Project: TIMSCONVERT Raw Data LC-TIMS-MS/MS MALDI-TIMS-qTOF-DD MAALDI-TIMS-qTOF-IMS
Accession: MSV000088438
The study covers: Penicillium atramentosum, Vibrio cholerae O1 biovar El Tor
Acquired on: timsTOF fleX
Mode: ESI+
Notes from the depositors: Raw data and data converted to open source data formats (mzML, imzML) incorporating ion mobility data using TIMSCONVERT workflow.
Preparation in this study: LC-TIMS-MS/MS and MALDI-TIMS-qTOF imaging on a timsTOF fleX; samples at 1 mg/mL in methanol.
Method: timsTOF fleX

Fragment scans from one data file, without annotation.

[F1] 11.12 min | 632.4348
97.102,"339" 98.105,"579" 111.044,"349" 111.083,"396" 123.117,"377" 129.054,"443" 135.104,"434" 171.103,"344" 186.086,"358" 186.090,"339" 200.238,"358" 213.111,"424" 227.132,"429" 360.177,"664" 360.180,"457" 427.297,"448" 427.304,"467" 427.307,"999" 429.315,"471" 441.323,"415" 469.355,"344" 483.375,"490" 483.378,"382" 484.369,"523" 484.372,"438" 611.412,"353" 613.504,"353" 632.440,"485"

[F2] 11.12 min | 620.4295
418.281,"209" 540.452,"139" 542.279,"56" 584.354,"265" 618.485,"274" 620.424,"251" 620.436,"999"

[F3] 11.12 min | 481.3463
131.095,"160" 133.089,"360" 164.942,"266" 227.216,"382" 283.176,"364" 283.179,"502" 283.184,"302" 284.179,"302" 336.326,"333" 409.213,"89" 424.148,"218" 437.348,"204" 439.154,"226" 462.410,"209" 463.413,"306" 465.385,"138" 466.384,"195" 481.348,"999" 481.351,"590"

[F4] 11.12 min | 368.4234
153.128,"24" 365.009,"13" 368.423,"144" 368.426,"999"

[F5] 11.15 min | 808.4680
100.080,"320" 119.088,"999" 120.097,"109" 121.094,"232" 387.251,"147" 388.782,"37" 405.246,"164" 406.255,"194" 806.451,"324" 806.460,"245" 806.523,"126" 808.476,"552"

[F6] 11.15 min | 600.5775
239.240,"81" 552.379,"77" 600.578,"561" 600.586,"999"

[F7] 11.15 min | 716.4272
105.070,"329" 105.072,"999" 112.897,"260" 129.089,"271" 131.087,"627" 133.087,"337" 133.089,"329" 147.084,"341" 177.115,"515" 177.117,"395" 200.236,"294" 221.142,"302" 225.131,"244" 317.198,"360" 333.226,"426" 373.216,"260" 374.918,"283" 404.003,"329" 491.280,"376" 552.327,"329" 603.490,"256" 658.430,"263" 693.193,"228" 699.411,"407" 702.126,"310" 706.412,"232" 714.444,"244" 716.431,"554"

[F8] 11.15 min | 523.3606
95.088,"179" 129.022,"112" 130.163,"108" 134.925,"24" 164.987,"102" 184.887,"51" 229.147,"136" 241.224,"43" 283.181,"102" 304.190,"67" 312.188,"118" 327.202,"161" 334.332,"45" 409.248,"175" 419.319,"47" 440.165,"94" 442.087,"22" 444.083,"49" 469.368,"73" 479.190,"145" 481.126,"85" 481.154,"20" 523.359,"999" 523.363,"555" 523.367,"340"

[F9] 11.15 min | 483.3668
97.101,"191" 97.102,"196" 98.106,"176" 99.118,"178" 99.962,"183" 107.087,"246" 110.109,"133" 117.071,"146" 125.102,"236" 127.077,"128" 136.923,"143" 136.924,"153" 136.926,"148" 154.937,"178" 171.101,"186" 199.019,"148" 224.108,"173" 227.132,"113" 310.315,"133" 361.173,"105" 380.184,"131" 404.149,"138" 442.309,"153" 443.161,"133" 465.208,"379" 483.364,"319" 483.368,"761" 483.371,"999"

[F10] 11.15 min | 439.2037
97.970,"123" 103.057,"108" 119.087,"186" 213.077,"192" 266.170,"123" 310.162,"59" 310.167,"72" 356.151,"116" 357.318,"69" 397.231,"69" 397.241,"82" 416.244,"88" 424.183,"63" 424.187,"200" 426.184,"135" 439.207,"999"

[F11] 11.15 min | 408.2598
103.057,"77" 118.070,"56" 119.088,"369" 120.091,"276" 120.094,"94" 121.094,"55" 132.084,"93" 134.097,"118" 167.088,"52" 180.082,"57" 195.102,"48" 196.114,"463" 197.120,"365" 198.120,"76" 392.230,"394" 393.235,"75" 406.262,"46" 408.264,"999"

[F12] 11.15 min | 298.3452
95.085,"65" 100.114,"53" 102.092,"33" 115.077,"36" 119.087,"70" 179.186,"56" 186.222,"52" 186.224,"37" 256.266,"100" 256.269,"27" 282.286,"37" 298.343,"144" 298.348,"999"

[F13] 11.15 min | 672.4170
105.069,"346" 105.070,"999" 105.074,"693" 147.084,"397" 147.105,"291" 161.111,"221" 226.147,"226" 228.050,"351" 278.840,"497" 291.218,"271" 295.209,"457" 296.209,"356" 313.180,"226" 317.195,"422" 367.238,"216" 409.760,"246" 410.285,"578" 465.215,"201" 499.090,"547" 527.347,"321" 547.665,"331" 655.396,"171" 655.408,"206" 668.165,"567" 670.626,"527" 672.407,"166" 672.415,"627" 672.420,"587"

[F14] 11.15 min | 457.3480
113.097,"427" 190.004,"183" 237.182,"350" 315.183,"178" 333.143,"222" 382.270,"133" 457.351,"999" 457.354,"749"

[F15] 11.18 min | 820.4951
101.061,"129" 105.070,"406" 105.072,"999" 105.074,"160" 106.075,"194" 121.068,"199" 121.069,"265" 121.076,"136" 131.091,"160" 133.085,"433" 133.087,"378" 133.091,"438" 134.092,"215" 143.110,"152" 177.119,"160" 187.137,"155" 231.163,"110" 277.261,"131" 329.191,"165" 342.153,"121" 465.119,"186" 669.288,"228" 721.507,"147" 721.515,"197" 820.486,"312" 820.495,"320" 820.499,"543" 820.504,"559"

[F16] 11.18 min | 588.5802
143.089,"117" 321.337,"125" 357.151,"62" 406.252,"70" 463.189,"25" 588.575,"147" 588.579,"379" 588.583,"437" 588.586,"999"

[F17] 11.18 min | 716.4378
101.063,"258" 105.070,"521" 105.072,"325" 107.089,"411" 119.050,"311" 129.092,"268" 131.073,"282" 131.089,"210" 133.087,"621" 147.011,"186" 159.105,"315" 177.113,"315" 222.189,"483" 261.100,"249" 287.152,"359" 312.185,"464" 329.725,"435" 432.284,"258" 474.046,"244" 524.340,"229" 527.304,"210" 576.014,"339" 589.365,"272" 669.391,"167" 701.414,"296" 714.719,"382" 716.435,"440" 716.439,"999"

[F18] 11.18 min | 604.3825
105.070,"210" 121.066,"456" 121.068,"380" 149.136,"108" 163.076,"225" 177.127,"378" 177.129,"607" 177.132,"999" 177.134,"213" 207.099,"115" 207.103,"343" 207.105,"261" 207.119,"103" 263.162,"138" 263.165,"115" 263.168,"406" 263.170,"159" 264.168,"159" 475.231,"147" 475.234,"227" 475.238,"254" 475.241,"155" 475.251,"117" 531.292,"223" 531.299,"204" 604.383,"776" 604.387,"746" 604.391,"236"

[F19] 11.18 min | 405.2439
103.055,"67" 106.067,"12" 119.087,"295" 120.091,"17" 132.083,"14" 134.097,"14" 165.070,"23" 183.119,"10" 195.106,"12" 195.111,"17" 196.114,"177" 197.118,"23" 390.223,"415" 391.226,"79" 392.224,"10" 392.233,"16" 405.249,"999"

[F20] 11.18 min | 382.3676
95.087,"273" 102.092,"226" 102.095,"341" 144.138,"213" 144.142,"307" 146.145,"111" 212.176,"162" 212.201,"213" 228.234,"120" 249.224,"265" 273.263,"235" 277.295,"137" 284.297,"350" 303.309,"243" 303.312,"196" 321.317,"218" 337.350,"316" 338.340,"389" 338.346,"341" 341.215,"111" 342.217,"260" 342.220,"265" 348.336,"213" 365.348,"380" 382.366,"265" 382.369,"999" 382.372,"137"

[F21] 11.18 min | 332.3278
109.103,"90" 117.072,"85" 120.092,"102" 240.273,"286" 241.271,"118" 332.330,"388" 332.333,"999"

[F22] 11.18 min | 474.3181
133.087,"72" 133.089,"42" 183.215,"32" 221.142,"57" 232.130,"17" 232.132,"34" 234.948,"33" 244.794,"34" 344.715,"30" 389.216,"59" 389.390,"44" 391.689,"25" 452.692,"34" 464.325,"66" 464.339,"30" 464.836,"29" 474.311,"181" 474.315,"241" 474.318,"650" 474.322,"999"

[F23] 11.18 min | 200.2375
114.126,"7" 114.133,"6" 116.142,"15" 116.144,"43" 116.146,"15" 117.149,"7" 117.159,"9" 200.238,"999" 200.241,"517"

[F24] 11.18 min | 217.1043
135.930,"745" 217.105,"281" 217.107,"999"

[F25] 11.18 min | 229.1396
142.896,"134" 229.140,"613" 229.142,"999"

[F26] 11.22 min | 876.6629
99.117,"298" 107.071,"119" 111.121,"142" 117.093,"140" 125.135,"67" 131.075,"79" 133.085,"402" 133.087,"582" 133.089,"991" 133.091,"232" 133.092,"131" 139.076,"96" 139.151,"84" 141.165,"162" 155.181,"101" 169.193,"96" 175.097,"102" 177.104,"137" 177.113,"185" 177.115,"354" 183.211,"104" 474.339,"108" 859.658,"67" 876.653,"353" 876.657,"422" 876.662,"434" 876.667,"999" 876.672,"985"

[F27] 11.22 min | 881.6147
101.063,"579" 109.104,"341" 141.096,"634" 640.457,"214" 804.594,"349" 863.568,"357" 879.655,"618" 879.701,"87" 881.605,"999" 881.610,"333" 881.615,"848" 881.619,"618" 881.624,"658"

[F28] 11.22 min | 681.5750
97.102,"164" 97.104,"324" 99.069,"334" 107.089,"202" 115.085,"515" 115.087,"254" 115.089,"647" 116.072,"693" 116.074,"191" 311.298,"45" 321.246,"205" 347.311,"237" 369.315,"240" 405.256,"108" 406.252,"185" 418.339,"52" 591.573,"230" 663.467,"216" 665.520,"143" 681.576,"999" 681.580,"366" 681.585,"279"

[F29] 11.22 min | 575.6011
156.151,"142" 270.317,"999" 270.324,"560" 271.323,"196"

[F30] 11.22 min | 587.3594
105.072,"147" 121.066,"416" 121.068,"521" 121.069,"122" 163.078,"141" 163.080,"142" 177.125,"176" 177.127,"206" 177.129,"982" 177.132,"999" 177.134,"133" 178.134,"130" 207.101,"204" 207.103,"766" 207.105,"383" 207.108,"196" 219.142,"112" 263.157,"124" 263.162,"188" 263.165,"904" 263.168,"894" 263.170,"655" 264.168,"211" 264.176,"223" 265.176,"115" 475.231,"126" 475.234,"231" 475.238,"315"

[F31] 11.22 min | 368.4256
197.202,"66" 198.189,"26" 368.423,"257" 368.426,"999" 368.429,"930"

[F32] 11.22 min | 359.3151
95.087,"305" 95.088,"124" 99.115,"361" 106.075,"313" 109.101,"136" 109.103,"321" 110.100,"40" 124.122,"333" 128.056,"84" 141.165,"345" 249.259,"333" 267.265,"257" 267.270,"225" 267.272,"253" 268.276,"301" 268.278,"152" 285.281,"112" 341.303,"409" 341.306,"919" 341.309,"493" 341.312,"999" 341.317,"353" 341.320,"229" 342.311,"293"

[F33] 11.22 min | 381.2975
254.256,"17" 363.001,"32" 363.327,"70" 381.294,"345" 381.297,"426" 381.300,"999"

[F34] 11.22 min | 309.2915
97.063,"999" 100.076,"490" 100.079,"254" 110.095,"354" 142.123,"518" 170.158,"536" 225.198,"818" 226.221,"518" 240.246,"463" 249.257,"91" 255.250,"618" 273.263,"281" 309.288,"690" 309.291,"390" 309.294,"672"

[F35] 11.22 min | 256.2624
144.140,"84" 256.261,"342" 256.264,"367" 256.266,"999"

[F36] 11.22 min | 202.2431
116.142,"303" 117.149,"999" 118.087,"61" 200.236,"78"

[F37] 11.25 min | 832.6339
99.117,"193" 111.116,"128" 113.058,"166" 113.062,"89" 113.134,"114" 117.093,"162" 125.130,"122" 131.069,"162" 133.085,"127" 133.087,"480" 133.089,"690" 313.320,"65" 471.233,"57" 639.493,"17" 815.614,"195" 815.645,"43" 832.630,"244" 832.634,"260" 832.639,"409" 832.644,"999"

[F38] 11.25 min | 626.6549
626.655,"613" 626.659,"466" 626.663,"999" 626.671,"127" 626.678,"199"

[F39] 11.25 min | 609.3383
427.248,"112" 453.210,"62" 538.147,"57" 554.037,"76" 575.639,"13" 601.275,"68" 609.339,"527" 609.342,"999" 609.346,"259"

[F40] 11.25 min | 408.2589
103.057,"338" 104.060,"194" 108.083,"127" 118.066,"142" 119.088,"583" 120.091,"502" 134.097,"265" 170.096,"110" 194.110,"109" 195.126,"135" 196.116,"871" 197.116,"922" 198.120,"122" 314.182,"107" 391.232,"257" 392.230,"572" 392.236,"467" 408.261,"999"

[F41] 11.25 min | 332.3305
119.087,"102" 332.333,"999"

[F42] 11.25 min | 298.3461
95.090,"69" 115.075,"124" 254.284,"51" 256.266,"62" 256.274,"55" 271.263,"44" 298.348,"999"

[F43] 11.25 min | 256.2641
101.106,"40" 256.261,"220" 256.264,"999" 256.266,"605"

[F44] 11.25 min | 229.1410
97.937,"16" 123.047,"81" 229.144,"999"

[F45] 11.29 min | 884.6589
101.060,"286" 101.061,"999" 101.063,"315" 101.913,"20" 102.061,"120" 173.118,"252" 173.121,"142" 173.123,"351" 174.122,"280" 245.165,"148" 245.177,"95" 245.180,"122" 317.231,"173" 462.353,"112" 463.359,"51" 497.118,"91" 718.361,"51" 804.603,"97" 868.270,"67" 868.638,"61" 868.647,"22" 869.644,"114" 882.619,"75" 884.658,"203" 884.663,"215" 884.667,"57"

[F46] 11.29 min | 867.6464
101.060,"812" 101.061,"999" 101.064,"329" 133.087,"195" 173.118,"804" 173.121,"218" 174.124,"207" 245.172,"191" 245.175,"230" 245.180,"188" 247.185,"176" 461.358,"149" 787.575,"38" 852.611,"203" 865.622,"203"

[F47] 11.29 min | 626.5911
108.090,"58" 115.089,"744" 116.071,"292" 116.072,"345" 116.091,"361" 183.104,"383" 270.319,"313" 369.312,"287" 607.729,"255" 611.513,"276" 626.591,"728" 626.595,"999" 626.599,"478"

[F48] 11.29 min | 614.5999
171.017,"11" 255.197,"69" 308.305,"82" 612.557,"49" 614.593,"274" 614.596,"250" 614.600,"999" 614.604,"628" 614.608,"329"

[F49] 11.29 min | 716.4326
105.069,"626" 105.070,"999" 105.072,"306" 105.075,"469" 111.056,"328" 113.058,"364" 195.117,"218" 269.146,"201" 295.695,"243" 311.161,"218" 376.922,"237" 437.269,"212" 441.711,"270" 469.482,"364" 483.368,"210" 487.148,"425" 514.827,"281" 542.305,"229" 557.278,"243" 612.139,"215" 635.388,"215" 673.383,"207" 713.633,"378" 714.685,"273" 714.930,"237" 716.431,"604" 716.435,"240" 716.443,"279"

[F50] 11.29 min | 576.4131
97.065,"203" 118.078,"216" 121.064,"224" 139.059,"175" 163.078,"342" 163.112,"211" 173.089,"162" 217.109,"167" 271.227,"170" 362.192,"258" 393.345,"224" 479.394,"180" 483.184,"201" 496.410,"162" 496.438,"206" 497.428,"290" 497.432,"214" 500.361,"206" 501.369,"156" 501.376,"365" 504.080,"180" 537.334,"240" 559.384,"472" 569.404,"201" 576.409,"999" 576.412,"253" 576.416,"673" 576.420,"699"

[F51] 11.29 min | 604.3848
97.104,"156" 121.066,"173" 122.071,"148" 163.074,"120" 163.078,"356" 163.080,"379" 164.085,"120" 177.127,"554" 177.129,"268" 177.132,"999" 177.134,"352" 178.134,"190" 178.136,"148" 207.101,"166" 207.105,"162" 219.144,"116" 263.162,"156" 263.165,"470" 263.168,"371" 263.170,"112" 263.173,"131" 475.227,"190" 475.231,"156" 531.296,"308" 532.294,"160" 534.305,"164" 604.383,"818" 604.387,"451"
